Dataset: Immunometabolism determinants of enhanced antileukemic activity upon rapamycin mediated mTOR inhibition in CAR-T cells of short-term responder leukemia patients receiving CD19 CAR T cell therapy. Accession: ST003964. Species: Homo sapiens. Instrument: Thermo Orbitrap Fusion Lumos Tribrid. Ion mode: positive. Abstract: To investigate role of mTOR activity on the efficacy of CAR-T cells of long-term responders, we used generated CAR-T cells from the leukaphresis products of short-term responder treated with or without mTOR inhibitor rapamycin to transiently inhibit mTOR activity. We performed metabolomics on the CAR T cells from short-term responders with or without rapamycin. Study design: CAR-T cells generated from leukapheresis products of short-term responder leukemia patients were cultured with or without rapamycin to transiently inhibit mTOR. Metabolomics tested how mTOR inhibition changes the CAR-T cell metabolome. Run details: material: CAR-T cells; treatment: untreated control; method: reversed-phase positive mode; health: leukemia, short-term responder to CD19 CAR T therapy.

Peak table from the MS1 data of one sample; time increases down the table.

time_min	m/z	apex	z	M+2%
14.28	372.2743	3.9e5	-	-
14.28	290.1964	3.6e5	-	-
14.28	325.2375	3.1e5	-	-
14.28	539.3207	2.9e5	-	-
14.29	357.3001	5.3e5	-	-
14.29	462.2702	4.6e5	-	-
14.29	365.1573	3.0e5	-	-
14.30	445.2413	4.1e5	-	-
14.30	315.1801	3.7e5	-	-
14.31	659.4820	8.3e5	-	-
14.31	437.2151	5.0e5	-	-
14.31	499.2887	4.9e5	-	-
14.31	321.2789	3.6e5	-	-
14.31	391.2840	3.0e5	-	-
14.32	355.2845	1.7e6	-	-
14.32	377.2669	7.9e5	-	-
14.32	467.2253	4.1e5	-	-
14.32	437.2540	3.5e5	-	-
14.33	372.3108	7.7e5	-	-
14.33	433.2936	5.5e5	-	-
14.33	355.0699	4.6e5	-	-
14.33	407.2048	4.1e5	-	-
14.33	203.1431	4.0e5	-	-
14.33	615.3360	3.7e5	-	-
14.33	214.2166	3.6e5	-	-
14.33	365.2682	3.5e5	-	-
14.33	105.9537	3.3e5	-	-
14.33	343.1540	3.1e5	-	-
14.34	637.4687	1.5e6	2	-
14.34	163.0753	1.1e6	-	-
14.34	703.5703	4.1e5	-	-
14.34	568.3369	3.8e5	-	-
14.34	403.2318	3.7e5	-	-
14.34	338.2175	3.7e5	-	-
14.36	504.3091	8.9e5	-	-
14.36	207.1014	4.7e5	-	-
14.36	457.2046	4.1e5	-	-
14.36	467.3003	4.1e5	-	-
14.36	446.2393	3.9e5	-	-
14.36	478.2650	3.9e5	-	-
14.36	815.6980	3.8e5	-	-
14.36	153.1274	3.7e5	-	-
14.36	439.1942	3.6e5	-	-
14.36	197.1537	3.3e5	-	-
14.36	211.0965	3.2e5	-	-
14.36	372.3472	2.1e6	1	-
14.36	530.2881	2.1e6	-	-
14.36	354.3366	1.2e6	-	-
14.36	394.3293	7.9e5	-	-
14.36	848.6301	6.2e5	-	-
14.36	363.2893	5.7e5	-	-
14.36	529.2620	4.9e5	-	-
14.36	428.3372	4.9e5	-	-
14.36	358.2224	4.3e5	-	-
14.36	411.3107	4.2e5	-	-
14.36	111.0440	4.1e5	-	-
14.36	495.2573	3.8e5	-	-
14.36	405.2987	3.5e5	-	-
14.36	535.2719	3.2e5	-	-
14.37	515.2830	5.0e5	-	-
14.37	449.2889	3.9e5	-	-
14.37	388.2693	3.7e5	-	-
14.37	339.2164	3.6e5	-	-
14.37	369.1524	3.4e5	-	-
14.37	297.2063	3.3e5	-	-
14.37	318.2276	3.3e5	-	-
14.38	395.2430	4.1e5	-	-
14.38	407.2428	3.9e5	-	-
14.38	265.1800	3.6e5	-	-
14.38	432.2956	3.3e5	-	-
14.38	196.0055	3.2e5	-	-
14.40	309.2792	9.6e5	-	-
14.40	429.0888	8.7e5	-	-
14.40	100.0135	5.1e5	-	-
14.40	304.2120	4.6e5	-	-
14.40	311.2583	3.9e5	-	-
14.40	138.0994	3.2e5	-	-
14.40	475.2515	3.1e5	-	-
14.41	349.2731	5.7e5	-	-
14.41	291.2687	5.6e5	-	-
14.41	267.2320	5.4e5	-	-
14.41	451.3044	5.1e5	-	-
14.41	510.2910	4.6e5	-	-
14.41	337.2016	4.2e5	-	-
14.41	550.3226	3.8e5	-	-
14.41	547.2724	3.1e5	-	-
14.42	528.3081	1.2e6	-	-
14.42	544.3405	1.2e6	1	-
14.42	277.1798	7.5e5	-	-
14.42	346.1858	4.9e5	-	-
14.42	423.2746	4.0e5	-	-
14.42	379.1732	3.6e5	-	-
14.42	151.1482	3.6e5	-	-
14.43	531.4079	1.0e6	-	-
14.43	423.3101	4.4e5	-	-
14.43	483.2953	4.2e5	-	-
14.43	344.2431	3.7e5	-	-
14.43	359.2062	3.5e5	-	-
14.43	527.2843	3.4e5	-	-
14.43	527.2469	3.1e5	-	-
14.44	427.1941	4.1e5	-	-
14.44	620.4383	4.0e5	-	-
14.44	100.0131	3.4e5	-	-
14.45	675.5437	1.6e6	-	-
14.45	615.4554	1.5e6	2	-
14.45	576.4120	5.8e5	-	-
14.45	594.4455	5.5e5	-	-
14.45	523.2888	4.7e5	-	-
14.45	532.3848	4.1e5	-	-
14.45	112.5196	3.7e5	-	-
14.45	437.2551	3.6e5	-	-
14.46	200.2009	5.5e5	-	-
14.46	532.3122	3.5e5	-	-
14.46	277.2163	3.0e5	-	-
14.47	367.2842	8.6e5	-	-
14.47	506.2960	4.5e5	-	-
14.47	850.5949	4.3e5	-	-
14.47	286.2377	4.1e5	-	-
14.47	507.3312	3.5e5	-	-
14.47	365.1573	3.0e5	-	-
14.48	488.3583	5.4e5	-	-
14.48	444.3322	4.6e5	-	-
14.48	357.3002	4.0e5	-	-
14.48	384.3111	3.8e5	-	-
14.48	283.1155	3.5e5	-	-
14.48	283.1905	3.5e5	-	-
14.48	283.2268	3.2e5	-	-
14.49	593.4425	1.6e6	2	-
14.49	556.3031	8.5e5	-	-
14.49	427.2689	5.6e5	-	-
14.49	258.2428	5.6e5	-	-
14.49	416.2645	4.7e5	-	-
14.49	400.3058	4.4e5	-	-
14.49	485.2359	4.0e5	-	-
14.49	185.1173	3.3e5	-	-
14.50	811.6041	8.8e5	-	-
14.50	381.3000	7.6e5	-	-
14.50	398.3266	5.4e5	-	-
14.50	379.2118	4.1e5	-	-
14.50	219.1745	4.1e5	-	-
14.50	412.3423	4.0e5	-	-
14.50	365.3048	3.8e5	-	-
14.50	138.9953	3.5e5	-	-
14.50	143.9590	3.3e5	-	-
14.50	482.2959	3.1e5	-	-
14.51	291.2307	4.2e5	-	-
14.51	309.2427	3.7e5	-	-
14.51	462.3065	3.6e5	-	-
14.51	518.3331	3.3e5	-	-
14.51	271.1158	3.2e5	-	-
14.51	327.0084	2.9e5	-	-
14.52	365.2674	5.2e5	-	-
14.52	214.2165	4.2e5	-	-
14.52	571.3093	3.9e5	-	-
14.52	379.2839	3.8e5	-	-
14.52	138.0994	3.3e5	-	-
14.52	505.3140	3.2e5	-	-
14.52	137.0597	3.2e5	-	-
14.53	354.3367	1.7e6	-	-
14.53	571.4294	1.4e6	-	-
14.53	394.3293	8.4e5	-	-
14.53	416.3373	6.0e5	-	-
14.53	152.1070	4.2e5	-	-
14.53	393.2278	4.1e5	-	-
14.53	631.3302	3.9e5	-	-
14.53	815.6965	3.7e5	-	-
14.53	407.2046	3.5e5	-	-
14.53	279.1953	3.5e5	-	-
14.53	757.5579	3.3e5	-	-
14.54	259.1693	1.2e6	-	-
14.54	360.3110	6.0e5	-	-
14.54	262.1649	5.0e5	-	-
14.54	339.2713	3.8e5	-	-
14.55	279.1591	2.2e6	1	-
14.55	233.1537	3.8e5	-	-
14.56	149.0233	2.1e6	-	-
14.56	113.9636	1.8e6	-	-
14.56	154.9902	1.4e6	-	-
14.56	702.5627	1.3e6	1	-
14.56	342.3003	9.9e5	-	-
14.56	756.5541	7.6e5	-	-
14.56	549.9179	5.6e5	-	-
14.56	340.3211	4.5e5	-	-
14.57	115.9641	7.5e5	-	-
14.57	325.2739	7.4e5	-	-
14.57	366.3001	6.4e5	-	-
14.57	167.0703	5.1e5	-	-
14.57	330.1606	4.9e5	-	-
14.57	337.2018	4.4e5	-	-
14.57	174.9569	3.5e5	-	-
14.58	297.0828	2.1e6	-	-
14.58	571.9307	9.3e5	-	-
14.58	307.2635	8.2e5	-	-
14.58	676.5472	7.3e5	-	-
14.58	149.0449	6.7e5	-	-
14.58	248.0589	5.9e5	-	-
14.58	172.9564	4.0e5	-	-
14.58	207.1015	3.3e5	-	-
14.59	223.0639	1.7e6	-	-
14.59	389.1119	1.5e6	-	-
